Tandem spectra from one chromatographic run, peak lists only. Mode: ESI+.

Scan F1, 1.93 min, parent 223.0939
	86.0108: 46
	131.9731: 34
	140.0579: 28
	141.1115: 44
	141.9321: 42
	141.9567: 66
	156.9734: 38
	177.1368: 34
	181.0850: 49
	182.0386: 36
	190.0644: 38
	223.0945: 100

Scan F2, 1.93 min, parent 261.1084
	118.9457: 69
	121.0975: 49
	129.0243: 31
	139.0715: 54
	146.0446: 50
	159.0048: 46
	159.0926: 43
	166.0269: 51
	191.0441: 57
	201.0104: 44
	201.1260: 38
	207.1444: 52
	225.1462: 49
	226.9015: 40
	227.1231: 39
	233.0817: 57
	261.1089: 100

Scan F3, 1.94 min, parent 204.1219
	105.0706: 35
	114.1302: 21
	139.0785: 41
	141.0926: 33
	141.9582: 34
	143.9953: 88
	151.9629: 43
	169.0842: 100
	169.1279: 46
	184.9604: 54
	187.0752: 39
	187.1024: 31

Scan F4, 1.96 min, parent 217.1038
	99.0443: 33
	107.0833: 29
	110.0995: 24
	121.0669: 29
	125.0607: 39
	131.0828: 33
	137.1023: 37
	158.0763: 59
	165.0857: 39
	171.0985: 41
	176.9332: 54
	181.1118: 17
	183.1015: 54
	183.1481: 18
	199.1097: 27
	215.0263: 47
	217.1036: 100

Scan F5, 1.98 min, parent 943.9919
	132.9995: 11
	194.0871: 17
	320.2310: 14
	322.8904: 4
	331.2129: 16
	366.9965: 8
	367.0688: 13
	379.8537: 20
	442.0102: 12
	448.9753: 17
	454.9725: 12
	515.8986: 12
	519.1774: 12
	524.9459: 10
	561.1258: 11
	589.0989: 19
	595.1359: 11
	649.2929: 18
	653.4229: 9
	719.8891: 11
	740.1272: 13
	833.1436: 6
	858.6873: 10
	878.3073: 17
	908.9886: 7
	921.7756: 4
	934.1294: 4
	943.9974: 100

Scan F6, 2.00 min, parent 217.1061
	95.0863: 33
	99.0483: 34
	113.0582: 27
	125.0985: 35
	136.0893: 42
	139.0740: 38
	141.0857: 15
	153.0998: 27
	157.9964: 31
	165.0909: 37
	174.1178: 36
	175.9826: 35
	181.0771: 30
	181.1199: 39
	183.1010: 100
	184.0991: 25
	185.2283: 16
	195.1020: 32
	200.1266: 38
	201.1088: 25
	217.1052: 66

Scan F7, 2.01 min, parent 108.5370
	87.0075: 33
	90.5380: 22
	97.5229: 28
	98.5121: 100
	100.1793: 11

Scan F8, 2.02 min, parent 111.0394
	78.9460: 84
	87.0019: 88
	88.0770: 33
	99.0127: 77
	109.0404: 100

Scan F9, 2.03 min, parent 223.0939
	99.0424: 22
	121.0670: 36
	151.0772: 18
	159.9666: 23
	160.9713: 22
	177.1211: 15
	177.9820: 30
	179.1190: 34
	182.9814: 15
	199.1098: 21
	200.9684: 20
	205.2207: 32
	206.9845: 4
	208.1387: 20
	208.8075: 7
	212.2081: 27
	223.0968: 100

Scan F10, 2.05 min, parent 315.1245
	98.9732: 35
	102.0966: 46
	139.0740: 33
	149.0596: 100
	150.0600: 33
	163.0386: 42
	165.0961: 33
	176.0908: 23
	197.0786: 42
	209.0805: 51
	223.0553: 53
	225.0191: 30
	263.0868: 45
	271.1639: 30
	277.0949: 34
	287.0036: 40
	293.0977: 45
	297.1652: 27
	313.2437: 45

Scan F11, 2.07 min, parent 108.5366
	76.4247: 16
	89.1155: 5
	93.7611: 40
	97.5150: 36
	98.5134: 100

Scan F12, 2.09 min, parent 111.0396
	87.0026: 100
	88.0231: 53
	96.0112: 58
	97.0293: 53
	99.0118: 69
	99.0345: 14
	99.8930: 16
	100.0301: 73

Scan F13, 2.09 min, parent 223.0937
	107.0833: 20
	136.8627: 33
	141.0880: 18
	141.9560: 18
	149.0937: 24
	159.9650: 29
	160.9713: 8
	182.9949: 15
	188.9563: 29
	189.0574: 25
	191.0251: 25
	195.1243: 19
	200.9683: 17
	204.9275: 33
	223.0968: 100

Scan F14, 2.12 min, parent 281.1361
	89.0592: 82
	135.0800: 47
	136.9557: 18
	147.1181: 26
	175.0187: 51
	176.1066: 63
	183.1804: 46
	186.9557: 50
	189.0218: 59
	217.0161: 32
	219.0444: 53
	223.0878: 42
	229.1922: 64
	237.1390: 19
	241.1046: 56
	245.0563: 20
	264.8081: 37
	273.1150: 47
	281.1331: 100

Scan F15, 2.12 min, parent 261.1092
	96.0482: 35
	97.9690: 11
	107.0689: 32
	139.0786: 23
	145.0517: 31
	148.0189: 32
	170.1015: 22
	181.0476: 32
	189.1284: 43
	202.0745: 37
	206.0901: 10
	207.0587: 18
	209.1177: 24
	217.0893: 25
	220.0901: 32
	225.1503: 37
	226.1835: 10
	227.1263: 36
	233.0849: 25
	243.0842: 40
	243.1338: 24
	245.1434: 28
	261.1098: 100

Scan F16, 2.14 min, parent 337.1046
	116.0733: 44
	125.0318: 56
	133.1026: 65
	137.0650: 37
	141.1423: 22
	152.1100: 87
	197.0896: 100
	197.1342: 41
	223.0047: 51
	234.1606: 63
	238.7305: 7
	241.0798: 49
	264.0258: 59
	267.8349: 40
	269.0107: 40
	271.0753: 72
	282.1375: 60
	283.1535: 65
	299.1938: 40
	303.0435: 67
	313.0113: 81
	321.1066: 70

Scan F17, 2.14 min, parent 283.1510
	149.1335: 25
	207.1074: 25
	207.1589: 16
	218.1215: 13
	220.1078: 24
	220.1373: 20
	223.0068: 17
	247.0551: 13
	247.1426: 14
	247.1707: 20
	247.2364: 21
	249.1060: 21
	257.0692: 15
	265.0313: 22
	265.1058: 12
	265.1349: 33
	265.1780: 20
	266.1620: 15
	267.2204: 22
	278.9145: 5
	279.0772: 16
	283.1518: 100

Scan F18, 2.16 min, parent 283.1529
	99.1176: 42
	112.0838: 48
	127.0718: 36
	163.1096: 41
	167.0713: 27
	185.1255: 28
	191.1734: 31
	197.0311: 28
	202.9742: 39
	209.1178: 17
	209.1868: 26
	213.1386: 47
	237.0381: 11
	241.1355: 8
	243.1338: 29
	255.0778: 30
	265.1480: 22
	267.0418: 6
	267.1228: 26
	267.1978: 22
	277.0320: 16
	281.1468: 37
	283.1500: 100

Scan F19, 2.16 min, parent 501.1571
	119.0521: 50
	153.1293: 41
	181.0504: 44
	214.8748: 46
	223.0998: 32
	223.1324: 38
	224.1313: 32
	239.1393: 52
	241.1108: 77
	261.1075: 32
	267.9554: 63
	281.1268: 43
	283.1202: 30
	284.1581: 36
	295.1145: 43
	304.1244: 29
	309.0672: 40
	312.9798: 33
	324.1991: 41
	350.9596: 35
	353.0782: 35
	385.1412: 40
	391.0981: 33
	449.8477: 37
	459.4996: 37
	499.1317: 37
	499.2002: 41
	501.1588: 100

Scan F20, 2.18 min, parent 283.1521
	93.0483: 88
	93.0713: 52
	95.0901: 38
	127.0763: 49
	132.0886: 48
	139.0717: 44
	143.1071: 49
	146.9012: 22
	163.8010: 33
	183.0863: 54
	197.1483: 54
	205.1182: 57
	223.1057: 43
	224.0956: 46
	227.1593: 63
	243.1370: 27
	243.1835: 100
	247.1678: 48
	247.9622: 76
	248.1407: 44
	251.0836: 71
	253.0784: 78
	256.1172: 83
	261.0272: 51
	264.0970: 60
	265.1504: 82
	267.1588: 49
	281.1868: 52

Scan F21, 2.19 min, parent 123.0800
	79.0149: 37
	88.0235: 100
	91.0248: 62
	92.0519: 19
	97.0249: 27
	97.0425: 29
	100.0361: 51
	100.0758: 16
	102.0363: 63
	105.0768: 32
	108.8557: 17
	109.0341: 58
	111.0415: 69
	123.0789: 77

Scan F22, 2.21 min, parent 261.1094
	109.0652: 62
	125.1096: 56
	153.0899: 56
	155.1135: 73
	164.8253: 82
	166.0911: 60
	167.1123: 100
	168.1109: 61
	169.0453: 46
	176.2068: 23
	177.1951: 55
	183.0298: 47
	185.0551: 54
	190.1330: 40
	208.0067: 57
	208.1328: 54
	209.1407: 21
	216.9926: 44
	217.0687: 90
	226.1207: 57
	228.1641: 91
	238.0920: 45
	243.1356: 69
	245.1434: 75
	255.9134: 50

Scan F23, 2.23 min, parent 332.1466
	89.0610: 18
	120.0650: 43
	123.0380: 61
	135.0615: 34
	137.0617: 54
	149.0582: 100
	151.0405: 35
	165.0883: 47
	167.0675: 36
	168.0748: 39
	172.1272: 35
	197.1175: 16
	203.0280: 32
	203.8786: 48
	207.0415: 38
	218.0422: 39
	228.0980: 50
	228.1610: 40
	259.0299: 32
	262.9319: 52
	286.1755: 39
	297.1479: 27
	303.0435: 38
	303.1231: 32
	305.1304: 58
	311.1289: 39
	313.1977: 32
	315.1357: 49

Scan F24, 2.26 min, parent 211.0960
	89.0555: 37
	99.0433: 41
	109.1006: 47
	119.0457: 41
	123.1121: 42
	135.0806: 31
	143.0738: 39
	144.0003: 29
	149.0638: 51
	150.0625: 37
	160.0924: 35
	178.1068: 29
	189.0520: 26
	193.0831: 40
	195.1216: 100
	211.0987: 80

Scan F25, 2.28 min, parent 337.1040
	114.0879: 39
	116.0755: 48
	131.9744: 25
	135.0894: 28
	137.0605: 85
	163.0640: 35
	189.1285: 40
	199.0005: 28
	203.0650: 47
	212.8138: 52
	226.1030: 33
	265.1772: 17
	274.1083: 34
	277.1016: 42
	281.1536: 33
	290.1680: 34
	295.0375: 30
	301.1745: 49
	303.1061: 15
	307.2527: 32
	313.0538: 19
	319.0760: 35
	335.1501: 30
	337.1035: 100

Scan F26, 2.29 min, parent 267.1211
	102.0926: 25
	125.0230: 8
	141.0527: 38
	147.9247: 7
	149.0997: 29
	155.0690: 31
	159.0853: 24
	163.0691: 25
	163.1605: 50
	191.1460: 23
	195.0133: 29
	206.1246: 26
	207.1362: 32
	209.1869: 36
	213.1155: 28
	223.0969: 24
	231.1437: 35
	232.1317: 27
	233.0002: 5
	237.0902: 27
	249.0560: 26
	249.1156: 29
	249.1502: 37
	251.2034: 22
	265.1319: 32
	267.1197: 100

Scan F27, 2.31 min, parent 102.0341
	75.0458: 53
	79.0162: 100
	88.0192: 15
	91.0950: 24
	91.1197: 24
	97.0308: 37
	100.0301: 47

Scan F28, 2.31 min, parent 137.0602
	95.0863: 10
	129.0425: 33
	137.0596: 100

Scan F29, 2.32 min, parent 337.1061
	121.9370: 68
	137.0592: 42
	147.0435: 39
	154.0434: 46
	159.0828: 32
	177.0101: 45
	200.0451: 55
	209.0834: 33
	223.0939: 44
	231.1226: 60
	255.0145: 54
	255.0640: 62
	259.1517: 59
	270.1174: 41
	271.0002: 39
	271.0821: 40
	290.0664: 37
	297.2509: 32
	300.1610: 37
	303.1615: 41
	312.0170: 37
	316.0683: 50
	318.1534: 34
	319.0014: 46
	319.2749: 33
	321.1532: 41
	335.1538: 35
	337.1033: 100

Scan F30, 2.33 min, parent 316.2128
	97.0347: 34
	102.0913: 26
	105.0361: 26
	123.1165: 26
	149.0610: 53
	150.0674: 25
	167.0483: 35
	185.0797: 44
	193.0516: 32
	195.0741: 25
	197.0818: 44
	199.0763: 25
	206.0561: 25
	208.0700: 27
	208.1015: 26
	210.0706: 26
	212.9995: 37
	225.0879: 30
	227.0896: 47
	231.0622: 26
	235.1000: 32
	235.2085: 26
	255.0844: 26
	264.0681: 32
	281.1337: 28
	283.1577: 32
	301.1332: 25
	316.2146: 100

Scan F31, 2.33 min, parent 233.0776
	109.0674: 29
	123.0459: 50
	125.0608: 24
	139.0764: 35
	143.0691: 15
	159.0527: 32
	173.0703: 23
	175.0715: 10
	179.1111: 39
	180.1075: 33
	186.1956: 30
	196.1142: 26
	197.1177: 33
	211.0629: 23
	211.0947: 34
	215.0965: 32
	215.1227: 14
	216.1211: 25
	217.0368: 23
	217.1071: 72
	233.0761: 100

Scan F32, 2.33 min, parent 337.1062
	137.0652: 45
	145.0399: 34
	156.8118: 44
	170.0809: 28
	171.0753: 71
	175.0583: 28
	185.1473: 19
	193.1909: 33
	239.0841: 25
	239.1118: 43
	257.0376: 45
	261.0466: 48
	297.1277: 32
	300.0854: 40
	301.1539: 11
	319.2217: 42
	335.1794: 39
	337.1021: 100

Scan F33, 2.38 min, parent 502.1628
	85.0291: 27
	172.9996: 22
	191.1350: 19
	205.0841: 16
	216.0947: 18
	241.1417: 17
	243.0874: 22
	252.1305: 17
	259.1581: 16
	276.1757: 16
	281.1330: 26
	283.1676: 15
	284.1179: 15
	301.1020: 18
	337.0927: 17
	341.1401: 18
	361.0946: 20
	404.8951: 24
	412.0548: 18
	432.0281: 15
	451.1938: 15
	457.1377: 15
	475.1636: 17
	484.2592: 16
	499.2009: 23
	500.1312: 21
	500.1983: 25
	502.1608: 100

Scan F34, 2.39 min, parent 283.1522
	95.0921: 19
	95.9878: 15
	109.0653: 19
	155.1036: 15
	160.0922: 20
	165.0934: 13
	183.1024: 17
	191.1074: 16
	195.1853: 14
	203.0932: 18
	206.0645: 22
	207.0988: 17
	209.0833: 23
	214.0305: 15
	219.1360: 19
	222.1446: 14
	223.0938: 22
	225.1187: 14
	239.0900: 19
	247.1364: 26
	250.1488: 19
	251.0835: 24
	259.0620: 16
	259.1004: 23
	264.2359: 14
	265.1430: 17
	267.1230: 14
	283.1503: 100

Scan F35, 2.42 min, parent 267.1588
	95.0475: 48
	115.0709: 59
	129.1011: 56
	159.0801: 43
	173.0570: 63
	174.0941: 44
	185.0254: 51
	185.0768: 26
	189.0901: 64
	200.0309: 45
	203.1526: 43
	205.0982: 38
	208.9568: 54
	209.1206: 36
	211.0829: 38
	225.1115: 46
	227.0963: 46
	231.1169: 45
	232.0784: 51
	233.1608: 40
	249.0213: 51
	249.1154: 60
	250.1173: 35
	252.1904: 46
	267.1569: 100

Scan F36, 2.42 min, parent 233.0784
	91.0589: 17
	98.9790: 22
	123.0766: 14
	127.0897: 21
	140.9864: 14
	151.0698: 15
	151.0893: 30
	152.1100: 18
	157.0930: 22
	173.0857: 24
	179.0576: 26
	185.0200: 15
	186.1438: 24
	187.0753: 21
	193.0830: 22
	196.0026: 20
	196.1335: 24
	197.1119: 24
	199.1013: 23
	201.0584: 24
	206.9672: 16
	207.9980: 15
	208.9654: 14
	213.0718: 24
	215.1254: 24
	216.9018: 24
	217.1045: 100
	233.0766: 90

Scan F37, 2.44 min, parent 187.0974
	95.0886: 54
	109.0611: 45
	111.0779: 41
	123.0817: 68
	126.9844: 40
	133.0660: 54
	141.1258: 32
	145.9510: 25
	151.0919: 56
	152.1150: 58
	153.0531: 62
	155.0541: 64
	162.9777: 50
	168.1497: 40
	169.0833: 100
	169.1237: 67
	171.1012: 73

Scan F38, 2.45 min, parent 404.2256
	85.0328: 38
	119.0890: 38
	121.0998: 40
	123.1174: 86
	124.1265: 30
	147.1061: 30
	149.0948: 30
	163.0797: 49
	172.9708: 33
	189.1260: 39
	195.0993: 38
	207.1391: 51
	219.0445: 28
	225.0430: 37
	225.1473: 50
	226.1523: 100
	227.0635: 32
	233.0820: 37
	247.0365: 35
	251.0899: 41
	277.0386: 38
	285.2013: 33
	337.1109: 51
	359.1367: 26
	361.0833: 57
	367.1564: 46
	369.1895: 30
	387.2175: 61

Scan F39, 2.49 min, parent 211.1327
	95.0474: 44
	99.0429: 100
	107.0874: 68
	109.0963: 44
	123.0436: 30
	124.0401: 47
	125.0607: 45
	135.0962: 36
	149.0630: 38
	153.0891: 84
	154.0950: 28
	167.1071: 38
	168.1470: 40
	171.0491: 45
	175.0963: 56
	179.0470: 57
	182.1191: 31
	193.1382: 22
	195.0991: 18
	195.1208: 48
	195.1463: 15
	195.1824: 49
	198.1375: 31
	211.1348: 82

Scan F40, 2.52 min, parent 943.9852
	123.0458: 28
	163.0766: 24
	201.0049: 29
	208.7873: 24
	221.1207: 31
	223.0166: 30
	291.0829: 31
	331.1523: 31
	332.1523: 26
	355.1843: 30
	381.0595: 35
	397.1085: 26
	406.9938: 26
	411.2036: 25
	423.1367: 25
	440.1730: 33
	467.1832: 47
	469.1634: 32
	477.1241: 24
	499.1938: 30
	544.1711: 29
	550.1512: 29
	553.0974: 34
	562.1951: 24
	638.3823: 25
	695.1063: 25
	922.0048: 27
	943.9839: 100

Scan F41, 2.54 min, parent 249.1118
	111.0842: 20
	115.0731: 40
	118.0888: 43
	126.0988: 40
	129.0673: 40
	140.0744: 44
	151.0429: 37
	155.0862: 45
	157.0831: 36
	158.8245: 37
	162.0526: 59
	167.1072: 33
	175.1002: 35
	185.1146: 34
	187.0998: 40
	191.0690: 25
	191.1102: 40
	193.0636: 51
	195.1381: 27
	197.1259: 59
	205.1181: 34
	213.1211: 25
	227.9989: 55
	230.1020: 37
	231.1194: 44
	233.2519: 10
	239.2283: 48
	249.1147: 100

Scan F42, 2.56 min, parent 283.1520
	83.9601: 19
	109.0694: 21
	109.1026: 28
	110.0578: 24
	145.0661: 20
	145.1236: 29
	155.1060: 29
	165.0857: 21
	173.0936: 24
	175.1160: 22
	177.0919: 21
	185.1227: 29
	195.0214: 41
	200.1208: 21
	209.1177: 40
	227.0783: 20
	229.1260: 23
	237.0288: 20
	239.0070: 22
	245.0563: 28
	247.1301: 23
	251.0802: 29
	259.0459: 19
	260.0612: 23
	265.1379: 72
	266.1361: 26
	278.9477: 24
	283.1503: 100

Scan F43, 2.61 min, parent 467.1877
	95.0455: 20
	95.0842: 21
	96.0949: 20
	127.0358: 22
	151.0453: 29
	153.1267: 19
	157.1079: 24
	189.0927: 20
	199.1068: 26
	233.1425: 21
	235.0648: 20
	241.1754: 27
	249.1404: 25
	259.0586: 22
	267.1551: 19
	283.1501: 20
	295.1154: 19
	307.1479: 24
	309.0599: 21
	326.0592: 19
	329.0562: 22
	343.8600: 41
	344.7194: 21
	366.0637: 22
	401.0437: 23
	403.0847: 19
	444.1397: 38
	467.1855: 100

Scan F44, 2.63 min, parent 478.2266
	85.0309: 48
	99.0463: 45
	107.0483: 46
	115.0360: 71
	133.0508: 50
	149.0607: 48
	150.0784: 58
	189.0846: 59
	192.0126: 41
	209.1142: 53
	212.0950: 60
	229.0748: 43
	234.9887: 61
	235.0558: 47
	239.1668: 60
	241.0891: 59
	245.1259: 44
	251.0898: 44
	275.1333: 51
	297.0896: 46
	297.1419: 80
	299.1610: 53
	307.1127: 100
	314.8499: 51
	355.1167: 61
	357.0374: 41
	441.1847: 55
	448.6719: 46

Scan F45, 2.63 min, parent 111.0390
	97.0287: 100
	99.0226: 38
	101.0107: 75
	111.0381: 70

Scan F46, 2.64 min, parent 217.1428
	98.0674: 88
	112.0480: 62
	126.0966: 40
	137.0907: 60
	141.0903: 68
	143.1046: 77
	155.0491: 66
	172.1351: 43
	173.0859: 63
	174.0784: 68
	174.9897: 53
	181.0824: 65
	182.1218: 53
	183.1058: 100
	199.1378: 62

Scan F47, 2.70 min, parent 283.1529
	91.0514: 15
	99.0444: 20
	111.0821: 16
	121.1064: 17
	123.0392: 16
	125.0630: 15
	125.1297: 19
	137.0279: 15
	139.0749: 13
	143.1071: 15
	145.0997: 14
	147.0820: 14
	153.0547: 14
	157.0508: 14
	179.0338: 13
	183.0998: 15
	188.0692: 16
	204.1030: 19
	208.0498: 16
	214.0073: 14
	225.1086: 21
	226.1179: 17
	227.7470: 14
	238.0615: 18
	266.1432: 16
	267.1250: 16
	281.1768: 16
	283.1529: 100

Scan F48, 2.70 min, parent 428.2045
	85.0273: 21
	104.1071: 48
	115.1136: 23
	117.9118: 21
	140.0674: 22
	184.0733: 63
	186.0780: 28
	187.9792: 22
	202.1170: 27
	223.0968: 27
	239.0870: 27
	251.0931: 23
	251.1254: 46
	252.1147: 26
	255.0302: 25
	259.1581: 25
	265.1480: 23
	312.1539: 24
	320.9999: 25
	341.1121: 28
	366.0945: 24
	368.6893: 26
	383.0297: 30
	392.2272: 26
	409.0901: 24
	409.2696: 22
	411.2037: 22
	428.2050: 100

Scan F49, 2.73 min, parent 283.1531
	121.1063: 33
	122.0357: 33
	139.1161: 32
	143.0689: 29
	145.1403: 23
	149.0986: 37
	174.2227: 30
	183.0943: 24
	187.1079: 22
	193.0801: 30
	202.1027: 24
	207.1037: 30
	210.9847: 24
	215.0495: 23
	225.1144: 22
	231.1404: 29
	239.1145: 29
	243.1399: 36
	245.0718: 28
	247.9902: 28
	249.1091: 28
	249.1436: 22
	265.1440: 24
	265.1899: 34
	266.1587: 60
	273.0853: 34
	281.1966: 23
	283.1534: 100

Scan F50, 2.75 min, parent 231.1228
	103.0367: 56
	107.0503: 72
	137.1255: 17
	151.1113: 38
	154.0037: 72
	156.0333: 92
	159.0650: 86
	167.1405: 55
	169.0788: 86
	173.1014: 100
	175.1028: 70
	185.0469: 61
	185.1254: 63
	189.0381: 58
	194.0730: 73
	195.1129: 96
	197.1174: 73
	213.1164: 90
	213.1529: 48
	215.1342: 75
	221.1234: 96
	231.1192: 77

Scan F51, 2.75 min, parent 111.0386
	91.0285: 71
	96.0092: 100
	96.9700: 83

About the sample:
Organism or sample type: Homo sapiens
Instrument: maXis
This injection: extract: ethanol-water (1:1); method: C18 reverse phase, ESI positive, maXis; clinical group: healthy; material: skin swab
Study: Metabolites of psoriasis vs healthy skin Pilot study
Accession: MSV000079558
